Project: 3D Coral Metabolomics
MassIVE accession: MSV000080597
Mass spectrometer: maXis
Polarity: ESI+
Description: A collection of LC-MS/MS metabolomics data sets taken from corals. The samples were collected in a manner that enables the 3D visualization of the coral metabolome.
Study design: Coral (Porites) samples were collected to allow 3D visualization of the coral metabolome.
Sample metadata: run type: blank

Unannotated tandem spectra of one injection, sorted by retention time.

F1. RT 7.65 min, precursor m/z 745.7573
m/e: 256.8195 314.7760 316.7755 318.7657 335.9864 362.8926 364.8283 365.7893 367.7798 368.8069 369.7772 370.7429 371.7746 372.7373 373.7787 374.7358 376.7251 386.8133 422.7798 423.7447 424.7740 425.7437 427.7393 428.7041 476.7458 480.7420 687.4810 688.4774
I: 30 31 23 12 11 12 14 13 26 12 31 38 15 100 11 27 21 11 13 14 15 24 17 21 14 23 18 16

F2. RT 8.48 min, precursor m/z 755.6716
m/e: 127.1513 201.1246 254.8217 256.8178 325.7971 337.0990 370.7386 372.7374 374.7354 376.7334 377.8466 425.7413 428.6930 430.6962 432.6903 434.6879 436.6877 436.7563 438.7048 451.2635 480.7405 483.7022 485.6953 487.6919 488.6521 490.6538 545.2319 605.1674
I: 12 15 23 21 18 12 16 16 18 29 13 12 13 40 100 55 18 16 13 13 16 22 16 15 30 20 12 11

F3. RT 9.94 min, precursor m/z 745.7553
m/e: 117.9519 140.9186 168.0359 223.0912 298.7785 314.7803 316.7765 364.8149 367.7839 369.7808 370.7381 371.7732 372.7377 374.7338 376.7305 385.8093 422.7854 423.7497 425.7407 426.7799 427.7360 428.7011 430.6891 430.7467 477.7766 480.7432 481.6951 483.7116
I: 20 14 18 16 18 17 21 17 64 65 58 25 82 100 17 19 21 19 32 19 53 28 22 17 19 19 19 23

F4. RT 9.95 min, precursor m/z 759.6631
m/e: 136.8773 140.9021 172.0486 256.8239 258.8178 260.8108 339.3398 344.2092 374.7428 384.9702 385.8991 387.8854 407.8883 408.8766 428.6968 430.6989 432.6918 434.6868 436.6823 438.6712 486.6662 488.6544 490.0160 544.6208 546.6126 548.6055 550.6020 604.5618
I: 26 26 34 70 30 29 27 28 46 26 50 27 30 27 55 47 57 59 35 34 40 100 27 32 58 40 31 26

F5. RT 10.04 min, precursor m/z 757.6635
m/e: 198.8631 233.0276 254.8253 256.8184 258.8152 277.8913 347.1145 350.9993 374.7271 374.7514 376.7283 381.7558 382.0238 389.2064 428.7017 430.6909 432.6987 434.6934 436.6864 440.7393 443.7157 483.3726 486.6601 487.6944 488.6513 490.6501 545.6640 546.6154
I: 17 16 33 51 16 16 17 17 16 23 17 16 16 16 18 27 30 25 22 16 16 17 40 27 77 100 18 23

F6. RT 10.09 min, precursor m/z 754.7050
m/e: 196.8596 233.0215 256.8194 258.8155 285.8376 316.7757 331.2668 339.2378 370.7413 372.7306 374.7287 380.7932 408.7566 428.6995 429.2428 429.7383 430.6944 432.6930 434.6932 436.1939 438.6843 483.6989 485.6986 486.6577 487.6913 488.6564 490.6523 543.6692
I: 13 16 29 16 13 15 13 14 29 21 40 25 14 19 15 14 61 100 42 14 15 14 38 35 26 74 60 14

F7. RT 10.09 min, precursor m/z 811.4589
m/e: 130.1593 144.0605 151.1192 227.0819 234.0331 256.8233 258.8309 272.9955 273.1893 285.9586 288.9615 291.1791 294.1377 300.8027 301.2235 343.7893 400.2329 408.8611 410.1483 434.7213 446.2191 490.6505 546.6536 588.5745 640.4023 643.4343 780.4711 811.4584
I: 13 12 12 13 12 12 14 12 13 14 13 12 14 12 13 12 12 14 13 14 13 13 12 14 12 14 16 100

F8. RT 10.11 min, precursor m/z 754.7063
m/e: 82.9452 196.8673 202.1126 254.8248 256.8235 285.1388 312.7807 370.7360 372.7329 374.7298 376.7329 427.7328 428.6952 430.6965 432.6910 434.6888 436.6864 436.7336 485.6894 485.7379 486.6558 487.6960 488.6521 489.7046 490.6524 520.2690 543.6646 544.6171
I: 16 19 13 20 18 15 16 17 30 24 20 13 30 57 93 81 14 15 21 14 42 28 100 16 61 15 18 14

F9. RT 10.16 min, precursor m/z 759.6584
m/e: 80.9442 82.9434 198.8635 254.8692 256.8231 260.8150 312.7828 359.8739 372.7389 374.7398 402.7663 428.6995 428.7464 430.6991 432.6978 434.6861 436.6899 438.6959 440.8980 486.6538 488.6567 488.7371 489.7220 490.6524 544.6139 546.6158 548.6094 550.6072
I: 22 12 13 12 25 13 27 16 19 13 12 23 12 15 31 22 13 14 11 16 26 17 11 100 14 24 50 20

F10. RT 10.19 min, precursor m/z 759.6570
m/e: 117.0534 155.0989 235.2174 254.8267 258.8227 304.8776 314.7822 316.7795 318.7704 370.7423 372.7380 374.7373 384.9198 392.7200 428.7011 430.6933 432.7032 434.6948 436.6849 447.2859 486.6580 488.6525 498.8344 544.6221 546.6118 548.6060 550.6149 756.5326
I: 31 22 23 31 31 21 39 42 25 27 52 34 20 22 35 74 50 44 37 21 55 100 23 35 38 41 48 22

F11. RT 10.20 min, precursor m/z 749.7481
m/e: 254.8189 256.8170 258.8169 314.7729 314.7996 318.7696 369.7750 370.7384 371.7751 372.7375 373.8502 374.7345 376.7304 425.7450 427.7419 428.6974 429.7391 430.6950 432.6883 433.8468 434.6888 436.6794 480.7419 481.7055 482.7352 483.6968 485.6890 486.6566
I: 32 42 21 23 16 19 22 26 16 57 22 63 52 32 54 41 34 100 51 17 30 17 39 21 23 27 24 47

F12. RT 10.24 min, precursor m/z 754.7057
m/e: 159.0677 235.1320 254.8212 256.8179 258.8166 325.7899 370.7384 372.7327 374.7284 376.7297 378.7235 380.7979 410.9173 427.7336 430.6977 431.7292 432.6896 434.6898 436.6831 485.6900 486.6589 487.6908 488.6532 490.6532 492.6534 543.6508 544.6201 680.8787
I: 13 15 28 31 14 14 18 23 24 24 19 17 14 20 45 14 100 39 36 19 36 23 97 42 25 18 13 14

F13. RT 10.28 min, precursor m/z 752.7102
m/e: 80.9461 123.0385 196.8663 205.8693 254.8191 256.8163 314.7764 361.2737 370.7434 372.7401 373.7756 374.7312 376.7279 427.7454 428.6978 429.7368 430.6985 432.6929 434.6888 436.6828 484.7404 485.6973 486.6523 486.7359 487.6991 488.6556 490.6575 544.6039
I: 13 10 15 11 16 18 16 15 12 28 15 20 10 11 17 25 55 61 23 12 10 15 17 10 10 100 14 15

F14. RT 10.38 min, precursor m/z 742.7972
m/e: 167.0457 250.1802 256.8164 314.7816 316.7757 364.8303 365.7836 366.8261 367.7803 368.8179 369.7813 370.7409 371.8012 372.7355 374.7405 420.7840 422.7845 423.7404 424.7837 425.7428 427.7390 428.6989 471.7978 475.7811 476.7477 478.7470 480.7406 547.3051
I: 16 18 19 19 17 40 39 17 100 23 64 28 23 62 20 30 25 42 20 37 39 19 18 20 32 18 26 18

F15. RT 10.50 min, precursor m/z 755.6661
m/e: 196.8657 198.8587 204.7920 241.1815 254.8222 256.8186 258.8157 352.9060 370.7281 372.7328 374.7381 376.7344 428.6969 430.6947 432.6916 434.6908 434.7369 482.7300 485.6968 486.6562 487.6915 488.6527 489.6917 529.2532 544.6131 545.6591 546.6153 587.5472
I: 18 21 11 14 19 31 32 13 15 16 21 18 19 62 77 59 13 11 16 64 24 100 28 11 30 14 50 15

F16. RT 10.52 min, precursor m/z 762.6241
m/e: 80.9461 133.0855 196.8660 198.8638 254.8198 256.8165 258.8177 312.7838 314.7800 328.9450 370.7351 374.7277 374.7561 428.6981 430.6959 432.6909 434.6947 436.6865 488.6604 490.6510 492.6525 492.6982 546.6113 548.6112 550.6102 552.6081 604.5745 606.5679
I: 20 19 24 26 40 59 26 25 40 20 24 34 19 30 64 75 36 21 40 56 91 23 84 96 100 32 43 32

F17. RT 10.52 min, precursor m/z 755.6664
m/e: 140.9096 177.0945 197.0859 254.8234 256.8232 314.7811 370.7469 372.7367 374.7374 376.7320 427.7428 428.7021 430.6956 432.6937 434.6922 436.6901 442.0055 459.2299 475.0143 485.6963 486.6564 488.6541 490.6526 490.7030 492.7230 543.6584 546.6157 614.5807
I: 16 17 16 33 32 22 26 53 31 17 18 23 33 59 73 39 16 16 17 16 64 100 65 38 19 19 42 17

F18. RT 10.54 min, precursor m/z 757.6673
m/e: 157.0987 196.8620 250.1019 254.8224 256.8170 258.8171 314.7798 359.8747 372.7337 374.7380 376.7310 385.8967 428.6972 430.6982 432.6915 434.6952 436.6862 483.6987 486.6589 488.6580 489.6917 490.6537 492.6512 543.6589 544.6170 546.6146 548.6119 550.6089
I: 9 11 8 11 19 14 8 8 10 16 8 11 16 17 35 36 20 10 14 46 8 100 55 13 13 41 16 8

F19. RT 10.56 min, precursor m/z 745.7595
m/e: 150.8362 193.0575 254.8224 256.8188 258.8188 312.7803 314.7805 316.7812 365.7896 366.8163 367.7847 369.7794 370.7392 371.7753 372.7373 373.7712 374.7336 422.7889 423.7491 425.7419 427.7383 428.7006 429.7330 430.6949 478.7408 480.7387 482.7376 483.6990
I: 14 13 18 20 15 22 21 16 13 15 34 52 72 18 100 16 52 31 13 53 27 25 17 23 20 31 19 14

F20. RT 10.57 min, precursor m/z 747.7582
m/e: 138.1013 254.8275 256.8219 258.8135 314.7866 316.7733 367.7854 369.7737 370.7396 371.7771 372.7367 374.7339 376.7352 422.7810 423.7390 424.7764 425.7359 426.7844 427.7389 428.6976 429.7388 430.6939 432.6914 478.7463 482.7377 483.7024 487.7162 531.7354
I: 13 21 29 21 13 25 15 13 23 14 100 57 20 23 13 21 65 13 59 31 20 49 21 13 26 19 15 15

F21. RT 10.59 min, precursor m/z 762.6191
m/e: 196.8666 198.8604 254.8237 256.8161 355.0702 370.7426 372.7340 392.8483 428.6948 430.6898 432.6902 434.6906 486.6667 488.6620 490.6523 492.6512 496.6507 544.6220 545.6576 546.6125 548.6122 550.6061 552.6086 587.5480 588.5522 604.5636 606.5658 630.9842
I: 31 18 30 34 18 20 28 17 53 73 54 38 20 48 57 78 23 22 19 44 100 51 20 19 22 41 29 18

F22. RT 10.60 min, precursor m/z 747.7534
m/e: 123.0404 155.0444 168.0385 209.0785 254.8209 256.8188 312.7808 314.7788 316.7824 367.7820 369.7810 370.7390 371.7764 372.7340 374.7306 376.7340 378.7344 425.7398 427.7350 428.6977 429.7367 430.6945 432.6919 473.7964 478.7390 481.7087 482.7389 483.6892
I: 15 16 16 15 21 29 22 20 14 29 28 69 15 100 56 40 22 68 44 76 19 96 25 14 33 30 23 52

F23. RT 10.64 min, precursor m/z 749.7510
m/e: 196.8624 254.8191 314.7793 314.8357 316.7748 369.7764 370.7378 371.7792 372.7354 373.7769 374.7340 376.7307 378.7233 422.7861 424.7974 425.7403 426.7752 427.7380 428.7009 429.7278 430.6952 432.6951 434.6886 478.7403 482.7339 483.6991 485.6975 486.6524
I: 17 26 10 11 17 23 25 15 59 13 57 28 12 12 14 37 14 40 66 38 100 82 33 10 12 28 13 21

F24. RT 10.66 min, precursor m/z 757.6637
m/e: 140.9185 196.8662 205.1816 254.8277 256.8197 312.7781 314.7788 325.1832 343.9211 370.7398 372.7378 374.7322 380.7981 428.6944 428.7846 429.7360 430.6973 432.6918 434.6925 434.7737 436.6889 486.6605 487.6949 488.6549 490.6532 544.6134 546.6128 548.6104
I: 7 12 8 11 18 10 8 9 8 16 18 15 9 14 8 12 38 33 34 8 22 23 12 69 100 16 24 20

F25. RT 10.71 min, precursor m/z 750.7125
m/e: 254.8219 256.8220 312.7753 370.7454 371.7796 372.7403 374.7331 376.7314 378.7308 423.7620 425.7458 427.7371 428.7008 429.7358 430.6965 432.6934 434.6866 478.7452 480.7398 482.7438 483.6976 485.6998 486.6636 487.6868 488.6530 536.6999 538.6973 635.4562
I: 15 17 13 15 13 16 51 34 13 9 11 24 35 19 100 88 29 15 9 14 11 31 15 9 20 10 11 10

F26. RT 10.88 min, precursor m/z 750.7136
m/e: 151.0117 155.1758 254.8239 256.8194 314.7772 316.7766 370.7434 372.7360 374.7345 376.7296 423.7465 424.7893 427.7381 428.6983 428.7827 429.7321 430.6931 432.6923 434.6888 477.7818 478.7398 482.7336 483.7022 485.6929 486.6523 488.6536 490.6536 491.7300
I: 11 11 15 14 15 17 24 30 30 15 11 16 24 57 14 17 100 78 25 11 11 11 17 26 17 31 22 11

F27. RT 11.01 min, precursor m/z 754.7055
m/e: 196.8616 254.8207 256.8163 312.7783 316.7682 333.2013 372.7348 374.7343 376.7303 428.6987 429.7384 430.6945 431.7334 432.6936 432.7524 434.6834 434.7395 436.6924 483.6910 485.6909 486.6588 487.6954 488.6555 489.6729 490.6515 542.7040 543.6593 546.6241
I: 11 17 30 11 16 9 16 13 26 16 10 47 12 69 14 61 10 15 10 21 31 16 100 9 62 14 12 10

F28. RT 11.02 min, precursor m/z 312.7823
m/e: 80.9460 101.0648 104.0179 105.0300 130.9047 138.9091 148.0853 149.0751 150.0594 151.0125 152.0008 161.0982 167.0392 167.0744 168.0378 169.0226 172.0859 190.0972 191.1072 193.0820 230.1346 254.1382 256.1214 256.2415 272.1451 273.1311 282.2471 294.1512
I: 100 17 20 20 18 17 18 18 17 22 21 16 28 17 18 18 17 26 19 17 43 28 23 17 25 16 17 16

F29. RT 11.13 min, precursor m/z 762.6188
m/e: 98.0691 101.0711 196.8618 200.8602 222.1331 254.8223 256.8223 258.8142 312.7848 314.7819 316.7741 370.7393 372.7324 374.7361 428.6977 430.6972 432.6955 434.6884 436.6860 486.6537 488.6541 546.6116 548.6086 550.6064 552.6154 602.5654 604.5720 606.5693
I: 14 21 19 17 14 21 40 37 14 41 16 19 46 40 25 46 47 35 30 52 56 31 100 57 31 16 37 27

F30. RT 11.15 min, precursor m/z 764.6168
m/e: 80.9468 101.0686 198.8633 254.8230 256.8196 258.8182 290.2093 314.7680 316.7733 318.7701 370.7399 372.7354 374.7363 390.7014 430.6942 432.6890 434.6847 436.6824 446.6649 486.6579 492.6513 546.6145 548.6123 550.6043 552.6022 602.5575 604.5754 606.5718
I: 31 21 34 65 41 45 22 28 29 26 23 73 46 22 60 60 64 27 30 39 62 47 100 75 57 36 37 72

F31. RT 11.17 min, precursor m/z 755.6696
m/e: 80.9447 254.8210 256.8216 314.7859 316.7724 322.1409 370.7323 372.7407 374.7347 410.6964 428.6985 430.6969 432.6961 434.6907 436.6914 485.6973 486.6579 487.7045 488.6537 490.6514 492.6520 525.3422 536.6932 541.6537 544.6138 545.6458 546.6195 551.0177
I: 13 35 23 12 17 12 15 22 21 12 21 76 50 33 16 15 32 16 100 93 34 12 12 15 25 14 30 13

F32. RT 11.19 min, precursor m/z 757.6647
m/e: 253.0308 254.8224 256.8216 258.8207 346.9411 370.7417 372.7367 374.7375 386.7246 428.7024 430.6938 432.6931 434.6917 436.6834 472.0640 485.6977 486.6608 487.6978 488.6547 489.6940 490.6515 493.7031 516.0166 544.6149 546.6193 548.6177 550.6136 602.5730
I: 16 35 62 20 15 16 56 15 21 30 48 48 45 27 16 15 17 26 69 20 100 16 16 46 54 39 16 36

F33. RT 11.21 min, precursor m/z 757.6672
m/e: 148.0079 196.8632 254.8212 256.8204 258.8177 312.7855 314.7801 317.8817 360.8224 372.7354 374.7337 376.7328 428.6995 430.7003 432.6923 434.6929 436.6924 486.6689 488.6586 489.6930 490.6572 492.6544 541.6688 543.6475 544.6211 546.6116 548.6093 640.3494
I: 11 18 16 15 20 17 15 11 12 33 22 15 32 18 37 44 18 13 87 11 100 31 17 14 16 62 33 12

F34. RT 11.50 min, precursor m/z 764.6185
m/e: 198.8624 254.8231 256.8194 305.1386 314.7738 365.7812 370.7995 372.7378 374.7364 390.7065 401.9573 415.8352 430.6917 432.6935 434.6883 443.7540 486.6573 488.6524 490.6517 492.6523 546.6160 548.6151 550.6049 552.6072 552.6664 602.5733 604.5679 606.5716
I: 14 38 41 16 18 17 16 44 45 16 16 16 40 31 75 15 25 47 75 19 31 70 100 33 16 20 41 45

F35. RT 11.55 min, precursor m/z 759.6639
m/e: 80.9567 189.0211 196.8621 198.8675 254.8190 256.8234 258.8150 312.7836 314.7804 318.7675 370.7389 372.7382 376.7368 378.8075 428.6972 430.6959 432.6936 434.6888 446.2574 452.7647 486.6588 488.6573 490.6537 544.6098 546.6168 548.6147 548.6788 550.6061
I: 17 16 17 19 44 24 21 21 27 20 21 17 15 15 29 39 39 45 16 15 50 92 100 64 65 60 19 34

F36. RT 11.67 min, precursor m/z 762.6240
m/e: 80.9443 254.8217 256.8198 258.8206 316.7821 318.7712 372.7415 374.7405 388.7130 427.7908 428.7028 430.6945 432.6923 434.6863 486.6627 488.6576 492.6520 496.6540 544.6163 546.6144 548.6078 548.6765 550.6103 552.6034 602.5746 604.5687 606.5671 628.3818
I: 21 51 40 38 19 20 27 14 18 14 20 36 62 21 23 38 32 17 27 67 100 17 69 24 27 15 16 14

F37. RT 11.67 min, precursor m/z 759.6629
m/e: 75.9116 218.7544 239.1027 254.8239 256.8168 258.8196 261.0652 308.1602 332.9409 372.7361 374.7353 378.7368 428.7132 430.6976 432.6958 433.7277 434.6972 465.7964 486.6556 488.6530 490.6501 544.6100 545.6540 546.6205 548.6110 550.6113 552.6244 602.5580
I: 12 13 13 13 18 13 12 13 12 37 33 16 12 31 33 13 44 14 24 67 100 23 12 38 74 22 16 14

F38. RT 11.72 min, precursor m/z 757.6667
m/e: 117.0921 140.9164 254.8247 256.8195 258.8205 316.7805 349.2434 357.8664 370.7401 372.7366 374.7383 394.1277 428.7000 430.6955 432.6920 434.6898 436.6894 436.7750 486.6635 488.6585 489.6852 490.6516 492.6525 504.9891 543.6501 544.6073 546.6148 548.6056
I: 14 16 39 44 14 20 15 17 15 22 28 18 41 81 56 40 26 14 21 65 26 100 70 15 13 16 72 53

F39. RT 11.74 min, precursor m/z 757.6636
m/e: 198.8714 254.8246 256.8191 300.0543 370.7358 371.9648 372.7366 374.7362 380.7613 428.7007 430.6966 430.7705 432.6915 432.7362 434.6889 436.6891 444.7243 486.6554 487.6955 488.5907 488.6555 489.6964 543.6541 544.6182 545.6474 546.6136 548.6123 550.6078
I: 21 28 43 18 19 17 28 58 17 72 42 20 87 27 19 32 19 44 41 18 100 25 25 46 27 47 54 20

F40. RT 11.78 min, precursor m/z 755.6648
m/e: 156.0106 228.1784 254.8235 256.8162 270.0721 270.9713 272.7970 312.8273 314.7789 322.0997 337.1048 372.7296 374.7285 376.7321 427.7321 428.6992 429.7290 430.6962 432.6926 434.6859 436.6855 485.6960 486.6523 488.6551 488.7071 490.6514 546.6129 548.6232
I: 18 12 21 41 13 15 12 13 25 12 12 33 36 33 13 28 14 72 57 76 18 41 38 92 12 100 42 15

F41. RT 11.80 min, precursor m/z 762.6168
m/e: 190.0245 198.8619 250.9877 254.8248 256.8213 258.8177 262.8849 314.7751 332.7490 370.7387 372.7366 374.7339 428.6944 430.6945 432.6927 434.6930 444.6734 486.6614 490.6518 496.6566 544.6136 546.6076 548.6131 550.6054 552.6005 604.5732 606.5646 620.5646
I: 15 16 15 43 38 24 16 17 17 36 32 40 23 64 43 25 25 28 59 19 36 48 100 79 17 25 19 15

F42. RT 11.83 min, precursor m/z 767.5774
m/e: 140.9020 198.8522 200.8547 254.8243 256.8218 312.7816 314.7737 316.7793 370.7388 372.7379 374.7304 394.7944 422.7839 428.6973 430.6966 432.6910 434.6888 488.6534 490.6516 499.6806 544.6166 548.6135 550.6086 552.6047 604.5697 606.5730 608.5777 664.5080
I: 16 16 16 49 100 25 30 17 30 34 33 16 16 40 63 34 30 83 53 21 20 22 35 36 35 36 39 22

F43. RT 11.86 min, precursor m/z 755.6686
m/e: 198.8615 200.8497 254.8236 256.8209 258.8149 314.7795 316.7803 370.1044 370.7412 372.7359 376.7292 407.8765 428.6982 430.6940 431.7318 432.6913 434.6904 436.6887 485.6951 486.6585 487.6952 488.6543 489.7020 490.6524 492.6520 543.6553 546.6134 548.6044
I: 29 13 37 28 20 24 18 12 16 22 18 14 21 52 16 82 48 15 26 60 20 100 15 85 49 19 23 14

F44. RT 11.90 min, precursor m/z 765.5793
m/e: 140.8994 191.0453 196.8638 198.8617 254.8213 256.8190 258.8128 312.7751 364.8219 370.9567 372.7401 376.7319 390.7124 428.6999 430.6952 432.6941 434.6892 440.6960 486.6616 488.6554 490.6516 544.6149 548.6093 550.6098 552.6085 604.5648 606.5641 608.5735
I: 23 23 40 34 64 97 47 31 22 23 67 40 24 42 100 61 48 24 63 69 75 27 81 70 72 70 56 33

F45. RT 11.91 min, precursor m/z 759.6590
m/e: 80.9468 115.0742 147.0073 173.1476 190.0355 196.8648 198.8593 202.0611 254.8243 256.8163 273.1850 314.7793 362.8282 370.7310 372.7312 374.7291 428.6965 430.6975 432.7010 434.6899 486.6537 488.6546 541.6667 544.6157 546.6130 548.6100 550.1103 550.6024
I: 33 22 22 25 22 29 42 24 37 70 23 29 22 34 27 47 26 72 63 90 42 100 22 52 84 99 25 40

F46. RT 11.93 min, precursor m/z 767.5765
m/e: 98.9253 196.8600 198.8589 254.8242 256.8197 258.8120 312.7811 365.7851 370.7356 372.7337 374.7382 428.6987 430.6933 432.6923 436.7109 486.6534 488.6629 521.5293 544.6191 546.6138 548.6025 552.6022 554.5963 602.5736 604.5758 606.5668 608.5656 649.5182
I: 22 21 18 58 22 23 56 19 35 100 27 23 44 42 41 24 37 19 19 21 38 67 27 18 29 35 43 19

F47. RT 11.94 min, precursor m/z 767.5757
m/e: 198.8589 254.8206 256.8204 258.8158 260.8130 312.7792 314.7768 316.7703 370.7378 372.7365 374.7373 376.7273 428.6900 430.6939 432.6944 434.6885 486.6534 488.6546 494.6509 548.5961 550.6052 552.6024 554.6009 604.5685 606.5719 608.5574 612.5622 664.5268
I: 28 84 78 39 33 45 44 47 34 57 41 38 27 70 62 94 54 100 36 52 30 44 30 56 33 40 30 45

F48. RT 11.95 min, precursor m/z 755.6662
m/e: 168.0304 196.8795 254.7844 254.8199 256.8189 258.8172 318.7718 322.1824 370.7333 372.7378 374.7271 427.7395 428.7006 430.6879 432.6919 434.6885 478.3887 485.6898 486.6555 486.7292 487.6905 488.6520 519.2661 537.7462 543.6542 544.6254 545.6560 546.6117
I: 18 18 26 36 32 18 25 19 26 36 24 23 32 40 100 70 20 20 48 19 21 91 24 18 25 31 23 27

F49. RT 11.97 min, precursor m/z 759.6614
m/e: 196.8662 198.8586 233.0214 254.8194 256.8182 258.8178 260.8110 355.1303 372.7412 428.6948 430.6927 432.6942 434.6888 436.6829 459.6977 488.6533 490.6525 490.7092 491.6812 494.6504 506.6658 516.0427 543.6481 544.6208 546.6165 548.6119 550.6076 604.5830
I: 17 18 15 30 65 29 21 14 31 31 55 35 15 21 15 45 100 19 15 30 14 14 14 25 57 68 27 18

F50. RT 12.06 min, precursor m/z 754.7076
m/e: 138.9046 196.8664 198.8613 254.8167 256.8207 260.8107 314.7788 351.7153 370.7489 372.7395 374.7398 376.7448 403.2497 428.7011 430.6950 432.6910 434.6925 438.7224 483.6980 485.6960 486.6598 487.7001 488.6570 490.6537 544.6164 546.6191 548.6129 724.4905
I: 23 19 38 22 18 37 24 15 22 26 32 15 15 37 59 82 71 18 19 24 40 15 100 72 25 34 18 17

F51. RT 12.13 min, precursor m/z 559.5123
m/e: 104.0070 120.9826 154.0555 181.0786 191.1003 200.8535 200.8761 206.1193 211.0140 233.0254 249.1520 256.8204 279.8623 282.1382 284.2793 288.1501 291.1578 309.1261 315.1925 329.1489 336.6676 351.2216 356.4153 376.9420 386.1834 411.3274 498.3182 559.5111
I: 14 12 9 9 9 10 9 11 11 19 20 9 11 14 12 12 10 12 9 13 9 11 16 12 13 14 12 100
